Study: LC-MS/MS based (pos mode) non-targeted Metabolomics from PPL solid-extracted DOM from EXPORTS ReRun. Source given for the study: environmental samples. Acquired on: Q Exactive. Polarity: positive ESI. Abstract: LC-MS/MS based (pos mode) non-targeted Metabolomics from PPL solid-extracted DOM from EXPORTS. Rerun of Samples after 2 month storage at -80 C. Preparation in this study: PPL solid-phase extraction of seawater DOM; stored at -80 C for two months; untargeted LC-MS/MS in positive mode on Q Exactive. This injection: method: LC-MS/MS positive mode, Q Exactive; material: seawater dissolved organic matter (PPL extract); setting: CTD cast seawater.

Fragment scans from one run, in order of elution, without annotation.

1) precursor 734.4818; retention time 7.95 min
# ABUNDANT [above 40% of base peak]
185.1594 / 183.1625 / 74.0971
# LESS ABUNDANT [10-40%]
147.1862
# LOW ABUNDANCE [below 10%]
294.2238 / 184.1654

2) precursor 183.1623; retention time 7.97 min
# ABUNDANT [above 40% of base peak]
74.0970
# LESS ABUNDANT [10-40%]
131.9744 / 113.9640 / 72.9377 / 57.0706
# LOW ABUNDANCE [below 10%]
168.0935 / 159.9696 / 155.9742 / 155.0850 / 148.9772 / 141.9584 / 123.1165 / 123.0802 / 98.9845 / 95.0857 / 90.9480 / 81.0705 / 56.9428

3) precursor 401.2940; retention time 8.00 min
# ABUNDANT [above 40% of base peak]
74.0970
# LESS ABUNDANT [10-40%]
217.2336 / 183.1624

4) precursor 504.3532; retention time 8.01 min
# ABUNDANT [above 40% of base peak]
74.0971
# LESS ABUNDANT [10-40%]
218.9056 / 57.0705
# LOW ABUNDANCE [below 10%]
159.0333

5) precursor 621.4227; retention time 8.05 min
# ABUNDANT [above 40% of base peak]
183.1622 / 74.0970
# LESS ABUNDANT [10-40%]
185.1590
# LOW ABUNDANCE [below 10%]
147.1856

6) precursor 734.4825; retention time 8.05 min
# ABUNDANT [above 40% of base peak]
183.1622 / 74.0970
# LESS ABUNDANT [10-40%]
185.1594 / 147.1858
# LOW ABUNDANCE [below 10%]
294.2220 / 75.1002

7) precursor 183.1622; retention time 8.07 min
# ABUNDANT [above 40% of base peak]
74.0970
# LESS ABUNDANT [10-40%]
159.9694 / 131.9744 / 113.9638 / 72.9377 / 57.0706
# LOW ABUNDANCE [below 10%]
177.9571 / 155.9749 / 155.0857 / 148.9767 / 141.9588 / 137.0024 / 123.0806 / 109.1015 / 98.9849 / 95.0861 / 90.9481 / 56.9429

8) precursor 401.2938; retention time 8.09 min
# ABUNDANT [above 40% of base peak]
74.0970
# LESS ABUNDANT [10-40%]
183.1621

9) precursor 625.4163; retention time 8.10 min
# ABUNDANT [above 40% of base peak]
74.0970
# LESS ABUNDANT [10-40%]
185.1590 / 183.1624
# LOW ABUNDANCE [below 10%]
360.1692 / 358.2032 / 357.8507 / 179.1856 / 147.1855 / 135.9763

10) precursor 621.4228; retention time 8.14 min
# ABUNDANT [above 40% of base peak]
183.1623 / 74.0970
# LESS ABUNDANT [10-40%]
185.1591
# LOW ABUNDANCE [below 10%]
621.4166 / 147.1856

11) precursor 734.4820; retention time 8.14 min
# ABUNDANT [above 40% of base peak]
185.1592 / 183.1622 / 74.0970
# LESS ABUNDANT [10-40%]
147.1857
# LOW ABUNDANCE [below 10%]
294.2252 / 221.9029 / 57.0709

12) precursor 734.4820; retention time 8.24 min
# ABUNDANT [above 40% of base peak]
185.1592 / 183.1623 / 74.0970
# LESS ABUNDANT [10-40%]
147.1859
# LOW ABUNDANCE [below 10%]
303.3348 / 217.8489 / 217.8225 / 184.1667 / 75.1003

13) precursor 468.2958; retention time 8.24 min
# ABUNDANT [above 40% of base peak]
74.0970
# LESS ABUNDANT [10-40%]
218.1140 / 57.0708
# LOW ABUNDANCE [below 10%]
218.0886

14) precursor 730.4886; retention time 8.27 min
# ABUNDANT [above 40% of base peak]
183.1623 / 74.0970
# LESS ABUNDANT [10-40%]
185.1592 / 147.1857
# LOW ABUNDANCE [below 10%]
292.2299

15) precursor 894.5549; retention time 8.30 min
# ABUNDANT [above 40% of base peak]
183.1622 / 74.0971
# LESS ABUNDANT [10-40%]
403.2916 / 401.2924 / 292.2280 / 185.1594 / 147.1859
# LOW ABUNDANCE [below 10%]
342.1720

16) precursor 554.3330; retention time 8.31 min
# ABUNDANT [above 40% of base peak]
74.0970
# LESS ABUNDANT [10-40%]
57.0707

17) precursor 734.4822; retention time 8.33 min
# ABUNDANT [above 40% of base peak]
185.1593 / 74.0970
# LESS ABUNDANT [10-40%]
183.1624 / 147.1856
# LOW ABUNDANCE [below 10%]
294.2235 / 184.1666

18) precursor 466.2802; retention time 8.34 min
# ABUNDANT [above 40% of base peak]
74.0971
# LESS ABUNDANT [10-40%]
216.9983 / 57.0705
# LOW ABUNDANCE [below 10%]
303.3369

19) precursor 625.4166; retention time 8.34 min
# ABUNDANT [above 40% of base peak]
74.0971
# LESS ABUNDANT [10-40%]
218.1002 / 185.1593 / 183.1623
# LOW ABUNDANCE [below 10%]
587.0306 / 493.5879 / 303.3285 / 282.7322 / 218.0746 / 147.1854 / 77.9643 / 75.1002 / 57.0706

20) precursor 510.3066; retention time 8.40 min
# ABUNDANT [above 40% of base peak]
74.0970
# LESS ABUNDANT [10-40%]
217.9803 / 183.1626
# LOW ABUNDANCE [below 10%]
303.3340 / 147.1855 / 57.0706

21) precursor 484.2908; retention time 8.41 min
# ABUNDANT [above 40% of base peak]
74.0971
# LESS ABUNDANT [10-40%]
57.0706
# LOW ABUNDANCE [below 10%]
303.3407 / 57.0573

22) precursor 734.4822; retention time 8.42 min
# ABUNDANT [above 40% of base peak]
185.1593 / 183.1622 / 74.0970
# LESS ABUNDANT [10-40%]
147.1857
# LOW ABUNDANCE [below 10%]
294.2236 / 222.0853 / 222.0618

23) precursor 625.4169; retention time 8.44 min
# ABUNDANT [above 40% of base peak]
74.0970
# LESS ABUNDANT [10-40%]
217.8676 / 185.1592 / 183.1622
# LOW ABUNDANCE [below 10%]
303.3182 / 238.2587 / 171.0079 / 147.1853 / 134.1409 / 75.1005 / 73.0495 / 57.0706

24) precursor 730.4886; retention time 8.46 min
# ABUNDANT [above 40% of base peak]
183.1623 / 74.0970
# LESS ABUNDANT [10-40%]
185.1592 / 147.1856
# LOW ABUNDANCE [below 10%]
292.2289

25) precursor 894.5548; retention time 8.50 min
# ABUNDANT [above 40% of base peak]
183.1622 / 74.0970
# LESS ABUNDANT [10-40%]
403.2896 / 401.2936 / 185.1592 / 147.1859
# LOW ABUNDANCE [below 10%]
603.6107 / 430.1672 / 405.2897 / 356.9921 / 303.3402 / 224.8079 / 108.8850 / 101.9536

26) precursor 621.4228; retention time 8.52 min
# ABUNDANT [above 40% of base peak]
183.1623 / 74.0970
# LESS ABUNDANT [10-40%]
185.1591
# LOW ABUNDANCE [below 10%]
147.1857

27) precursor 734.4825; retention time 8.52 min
# ABUNDANT [above 40% of base peak]
185.1594 / 183.1623 / 74.0970
# LESS ABUNDANT [10-40%]
147.1862
# LOW ABUNDANCE [below 10%]
222.0638 / 75.1004

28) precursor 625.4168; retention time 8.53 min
# ABUNDANT [above 40% of base peak]
74.0970
# LESS ABUNDANT [10-40%]
219.1259 / 185.1595 / 183.1620 / 147.1853
# LOW ABUNDANCE [below 10%]
552.1977 / 349.9289 / 274.0313 / 96.8807 / 75.1003

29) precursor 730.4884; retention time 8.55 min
# ABUNDANT [above 40% of base peak]
183.1622 / 74.0970
# LESS ABUNDANT [10-40%]
185.1593 / 147.1856
# LOW ABUNDANCE [below 10%]
294.2234 / 292.2289 / 217.7492

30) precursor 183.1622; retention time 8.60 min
# ABUNDANT [above 40% of base peak]
74.0970
# LESS ABUNDANT [10-40%]
131.9743 / 113.9640 / 72.9378
# LOW ABUNDANCE [below 10%]
168.0932 / 159.9686 / 155.9744 / 155.0857 / 141.9583 / 123.1168 / 123.0804 / 118.9916 / 102.9483 / 95.0859 / 90.9482 / 81.0705 / 57.0707 / 56.9430

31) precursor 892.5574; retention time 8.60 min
# ABUNDANT [above 40% of base peak]
183.1624 / 74.0970
# LESS ABUNDANT [10-40%]
403.2912 / 401.2944 / 185.1595 / 147.1854
# LOW ABUNDANCE [below 10%]
882.6870 / 820.9268 / 303.3194 / 206.9632 / 105.9006 / 79.0156

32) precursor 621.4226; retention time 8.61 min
# ABUNDANT [above 40% of base peak]
183.1623 / 74.0970
# LESS ABUNDANT [10-40%]
185.1592 / 147.1858

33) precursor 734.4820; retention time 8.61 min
# ABUNDANT [above 40% of base peak]
185.1593 / 183.1623 / 74.0970
# LESS ABUNDANT [10-40%]
147.1855
# LOW ABUNDANCE [below 10%]
294.2241 / 57.0707

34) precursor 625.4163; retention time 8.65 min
# ABUNDANT [above 40% of base peak]
74.0971
# LESS ABUNDANT [10-40%]
185.1592 / 183.1624
# LOW ABUNDANCE [below 10%]
483.4380 / 475.9351 / 448.0436 / 303.3447 / 303.3110 / 111.9126 / 57.0707

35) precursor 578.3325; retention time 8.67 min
# ABUNDANT [above 40% of base peak]
74.0970
# LESS ABUNDANT [10-40%]
57.0706
# LOW ABUNDANCE [below 10%]
487.4114 / 339.8071

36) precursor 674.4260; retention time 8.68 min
# ABUNDANT [above 40% of base peak]
183.1618 / 74.0970
# LESS ABUNDANT [10-40%]
303.3258 / 185.1591
# LOW ABUNDANCE [below 10%]
304.9132 / 197.2023 / 147.1858 / 57.0708

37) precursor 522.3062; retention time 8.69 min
# ABUNDANT [above 40% of base peak]
74.0970
# LESS ABUNDANT [10-40%]
219.1245 / 57.0707
# LOW ABUNDANCE [below 10%]
306.2851 / 303.3444

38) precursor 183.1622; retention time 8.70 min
# ABUNDANT [above 40% of base peak]
74.0970
# LESS ABUNDANT [10-40%]
159.9686 / 131.9740 / 113.9639 / 72.9377 / 57.0706
# LOW ABUNDANCE [below 10%]
177.9551 / 155.9745 / 155.0855 / 154.9907 / 141.9584 / 137.0025 / 109.1015 / 102.9485 / 98.9841 / 95.0859 / 90.9480 / 56.9429

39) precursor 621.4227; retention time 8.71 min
# ABUNDANT [above 40% of base peak]
183.1623 / 74.0970
# LESS ABUNDANT [10-40%]
147.1855
# LOW ABUNDANCE [below 10%]
185.1595

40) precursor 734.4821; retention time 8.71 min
# ABUNDANT [above 40% of base peak]
185.1593 / 183.1621 / 74.0970
# LESS ABUNDANT [10-40%]
147.1856
# LOW ABUNDANCE [below 10%]
294.2259 / 57.0706

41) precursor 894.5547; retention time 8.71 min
# ABUNDANT [above 40% of base peak]
183.1621 / 74.0970
# LESS ABUNDANT [10-40%]
403.2893 / 401.2926 / 185.1590 / 147.1853
# LOW ABUNDANCE [below 10%]
665.7714 / 605.9519 / 353.8864 / 222.8981 / 139.9167 / 110.9247

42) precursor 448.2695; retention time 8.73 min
# ABUNDANT [above 40% of base peak]
74.0970
# LESS ABUNDANT [10-40%]
218.0957 / 57.0707
# LOW ABUNDANCE [below 10%]
442.1575 / 303.3397 / 276.1628 / 203.9099 / 91.9455

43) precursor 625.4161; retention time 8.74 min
# ABUNDANT [above 40% of base peak]
74.0970
# LESS ABUNDANT [10-40%]
217.8695 / 185.1599 / 183.1622
# LOW ABUNDANCE [below 10%]
303.3336 / 266.2116 / 259.2543 / 230.8032 / 154.1563 / 147.1845 / 75.1002 / 73.9248

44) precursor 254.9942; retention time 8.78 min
# ABUNDANT [above 40% of base peak]
98.9846
# LOW ABUNDANCE [below 10%]
249.8758 / 213.1022 / 209.1325 / 195.1382 / 195.1175 / 167.0855 / 131.0852 / 121.1017 / 81.0706 / 80.9482 / 69.0706

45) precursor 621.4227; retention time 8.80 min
# ABUNDANT [above 40% of base peak]
183.1623 / 74.0970
# LESS ABUNDANT [10-40%]
185.1589
# LOW ABUNDANCE [below 10%]
147.1855

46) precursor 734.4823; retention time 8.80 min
# ABUNDANT [above 40% of base peak]
74.0971
# LESS ABUNDANT [10-40%]
185.1593 / 183.1624
# LOW ABUNDANCE [below 10%]
361.8588 / 232.1692 / 155.8509 / 147.1857 / 124.8811 / 75.1003

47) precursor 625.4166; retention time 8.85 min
# ABUNDANT [above 40% of base peak]
74.0971
# LESS ABUNDANT [10-40%]
185.1598 / 183.1624
# LOW ABUNDANCE [below 10%]
618.6897 / 303.3358 / 173.9412 / 147.1848 / 75.1003

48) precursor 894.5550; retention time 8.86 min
# ABUNDANT [above 40% of base peak]
183.1624 / 74.0971
# LESS ABUNDANT [10-40%]
403.2892 / 401.2917 / 292.2284 / 185.1598 / 147.1856
# LOW ABUNDANCE [below 10%]
403.2364 / 303.3501 / 303.3160 / 294.2259 / 288.8144 / 149.0696

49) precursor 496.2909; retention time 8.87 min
# ABUNDANT [above 40% of base peak]
74.0971
# LESS ABUNDANT [10-40%]
217.2286 / 57.0706
# LOW ABUNDANCE [below 10%]
337.1848 / 303.3257

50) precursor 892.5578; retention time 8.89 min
# ABUNDANT [above 40% of base peak]
183.1623 / 74.0971
# LESS ABUNDANT [10-40%]
403.2885 / 401.2925 / 185.1586 / 147.1849
# LOW ABUNDANCE [below 10%]
739.0852 / 727.1785 / 519.3317 / 395.2964 / 293.0706 / 292.2254 / 173.9185 / 125.0030

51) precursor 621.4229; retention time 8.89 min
# ABUNDANT [above 40% of base peak]
183.1624 / 74.0971
# LESS ABUNDANT [10-40%]
185.1593
# LOW ABUNDANCE [below 10%]
147.1855

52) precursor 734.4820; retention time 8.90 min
# ABUNDANT [above 40% of base peak]
185.1593 / 183.1624 / 74.0971
# LESS ABUNDANT [10-40%]
147.1857
# LOW ABUNDANCE [below 10%]
217.9426 / 217.9155 / 75.1003 / 57.0706

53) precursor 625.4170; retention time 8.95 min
# ABUNDANT [above 40% of base peak]
74.0970
# LESS ABUNDANT [10-40%]
185.1591 / 183.1623
# LOW ABUNDANCE [below 10%]
485.3488 / 374.9452 / 223.8045 / 206.8935 / 147.1852

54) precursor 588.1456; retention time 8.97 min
# ABUNDANT [above 40% of base peak]
74.0970
# LESS ABUNDANT [10-40%]
217.7777 / 57.0706
# LOW ABUNDANCE [below 10%]
303.3288 / 217.7509 / 53.9478

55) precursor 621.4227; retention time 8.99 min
# ABUNDANT [above 40% of base peak]
183.1623 / 74.0970
# LESS ABUNDANT [10-40%]
185.1591 / 147.1858

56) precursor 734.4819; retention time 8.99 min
# ABUNDANT [above 40% of base peak]
185.1593 / 183.1621 / 74.0971
# LESS ABUNDANT [10-40%]
147.1857
# LOW ABUNDANCE [below 10%]
294.2252 / 223.8675

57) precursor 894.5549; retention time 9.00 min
# ABUNDANT [above 40% of base peak]
183.1622 / 74.0970
# LESS ABUNDANT [10-40%]
403.2920 / 401.2914 / 185.1594 / 147.1856
# LOW ABUNDANCE [below 10%]
885.5131 / 583.2492 / 405.2878 / 399.7939 / 294.2251 / 292.2280 / 208.2356 / 165.9217 / 118.0375

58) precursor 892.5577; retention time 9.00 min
# ABUNDANT [above 40% of base peak]
183.1622 / 74.0970
# LESS ABUNDANT [10-40%]
403.2919 / 401.2923 / 185.1593 / 147.1857
# LOW ABUNDANCE [below 10%]
347.3341 / 294.2224 / 292.2305 / 199.8340

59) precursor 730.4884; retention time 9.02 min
# ABUNDANT [above 40% of base peak]
183.1623 / 74.0970
# LESS ABUNDANT [10-40%]
185.1592 / 147.1859
# LOW ABUNDANCE [below 10%]
292.2268

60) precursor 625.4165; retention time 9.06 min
# ABUNDANT [above 40% of base peak]
74.0970
# LESS ABUNDANT [10-40%]
185.1592 / 183.1622
# LOW ABUNDANCE [below 10%]
147.1857 / 75.1003 / 59.0261 / 57.0705

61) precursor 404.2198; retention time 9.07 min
# ABUNDANT [above 40% of base peak]
74.0971
# LESS ABUNDANT [10-40%]
331.1308 / 218.7447 / 175.0154 / 75.1003
# LOW ABUNDANCE [below 10%]
387.1886 / 326.7361 / 303.3272 / 292.3177 / 275.0696 / 221.8814 / 217.7918 / 134.1292 / 57.0706

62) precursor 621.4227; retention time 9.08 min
# ABUNDANT [above 40% of base peak]
183.1623 / 74.0970
# LESS ABUNDANT [10-40%]
185.1596
# LOW ABUNDANCE [below 10%]
147.1855

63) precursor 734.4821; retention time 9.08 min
# ABUNDANT [above 40% of base peak]
185.1594 / 183.1624 / 74.0971
# LESS ABUNDANT [10-40%]
147.1863

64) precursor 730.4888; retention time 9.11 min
# ABUNDANT [above 40% of base peak]
183.1624 / 74.0971
# LESS ABUNDANT [10-40%]
185.1592 / 147.1858
# LOW ABUNDANCE [below 10%]
292.2289 / 217.9773

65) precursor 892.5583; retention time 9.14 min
# ABUNDANT [above 40% of base peak]
183.1624 / 74.0972
# LESS ABUNDANT [10-40%]
403.2906 / 401.2937 / 147.1853
# LOW ABUNDANCE [below 10%]
665.2953 / 292.2278 / 188.1505 / 185.1591 / 84.0126

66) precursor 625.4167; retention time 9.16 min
# ABUNDANT [above 40% of base peak]
74.0971
# LESS ABUNDANT [10-40%]
217.8459 / 185.1596 / 183.1627
# LOW ABUNDANCE [below 10%]
504.7704 / 445.1966 / 217.8716 / 147.1859 / 75.1006

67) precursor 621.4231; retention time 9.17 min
# ABUNDANT [above 40% of base peak]
183.1624 / 74.0970
# LESS ABUNDANT [10-40%]
185.1592 / 147.1854

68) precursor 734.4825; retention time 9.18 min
# ABUNDANT [above 40% of base peak]
185.1595 / 183.1624 / 74.0971
# LESS ABUNDANT [10-40%]
147.1860
# LOW ABUNDANCE [below 10%]
294.2246 / 184.1659

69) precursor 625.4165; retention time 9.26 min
# ABUNDANT [above 40% of base peak]
74.0970
# LESS ABUNDANT [10-40%]
217.8623 / 185.1596 / 183.1622
# LOW ABUNDANCE [below 10%]
330.9238 / 303.3445 / 290.0566 / 233.0561 / 147.1858 / 75.1004 / 57.0760

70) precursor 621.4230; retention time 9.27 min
# ABUNDANT [above 40% of base peak]
183.1622 / 74.0970
# LESS ABUNDANT [10-40%]
185.1595
# LOW ABUNDANCE [below 10%]
147.1856

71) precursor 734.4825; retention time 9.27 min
# ABUNDANT [above 40% of base peak]
185.1592 / 183.1624 / 74.0970
# LESS ABUNDANT [10-40%]
147.1855
# LOW ABUNDANCE [below 10%]
303.3256 / 184.1659 / 75.1001

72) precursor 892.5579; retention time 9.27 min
# ABUNDANT [above 40% of base peak]
183.1623 / 74.0970
# LESS ABUNDANT [10-40%]
403.2905 / 401.2934 / 292.2278 / 185.1598 / 147.1854
# LOW ABUNDANCE [below 10%]
751.4878 / 653.6569 / 600.4174 / 457.3508 / 426.9206 / 303.3453 / 303.3128 / 86.1157

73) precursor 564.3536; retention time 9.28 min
# ABUNDANT [above 40% of base peak]
74.0970
# LESS ABUNDANT [10-40%]
57.0706
# LOW ABUNDANCE [below 10%]
157.1016 / 54.0600

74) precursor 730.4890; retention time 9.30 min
# ABUNDANT [above 40% of base peak]
183.1623 / 74.0971
# LESS ABUNDANT [10-40%]
185.1593 / 147.1858
# LOW ABUNDANCE [below 10%]
292.2291
